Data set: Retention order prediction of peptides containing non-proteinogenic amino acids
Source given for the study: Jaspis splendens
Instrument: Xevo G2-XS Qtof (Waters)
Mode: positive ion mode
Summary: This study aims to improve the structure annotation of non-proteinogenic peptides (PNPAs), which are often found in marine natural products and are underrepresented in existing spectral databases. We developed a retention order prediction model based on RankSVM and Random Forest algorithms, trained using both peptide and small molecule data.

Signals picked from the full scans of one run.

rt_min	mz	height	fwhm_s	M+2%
8.46	354.111	1.3e3	2	-
8.46	414.158	9.9e2	0	-
8.49	377.098	9.3e2	5	-
8.50	439.185	2.0e3	12	-
8.50	315.115	7.5e2	1	-
8.51	386.159	2.5e3	12	-
8.51	400.174	9.6e2	7	-
8.52	377.101	9.9e2	1	-
8.53	354.108	2.0e3	7	-
8.53	272.099	1.1e3	5	-
8.53	377.098	1.1e3	5	-
8.53	357.120	9.4e2	4	-
8.54	372.143	1.1e4	12	-
8.54	400.170	8.9e2	2	-
8.54	315.110	8.0e2	2	-
8.55	355.117	1.9e4	10	-
8.55	314.110	5.0e3	8	-
8.55	271.096	6.4e3	9	-
8.56	313.107	2.1e4	10	-
8.56	312.099	1.8e3	7	-
8.56	272.096	1.2e3	1	-
8.56	382.080	7.8e2	2	-
8.56	440.188	6.8e2	4	-
8.57	387.161	6.8e2	4	-
8.57	414.154	1.0e3	4	-
8.57	373.147	2.9e3	10	-
8.58	357.124	8.5e2	3	-
8.59	400.173	7.7e2	2	-
8.59	414.151	7.8e2	1	-
8.60	354.108	1.1e3	2	-
8.67	373.144	6.9e2	1	-
8.74	256.104	8.2e2	3	-
8.76	255.101	4.0e3	9	-
8.77	256.101	6.7e2	2	-
8.80	111.022	7.2e2	1	-
8.86	111.019	9.1e2	3	-
9.00	99.512	8.5e2	1	-
9.09	90.507	7.8e2	1	-
9.09	111.018	6.9e2	2	-
9.10	90.508	7.5e2	2	-
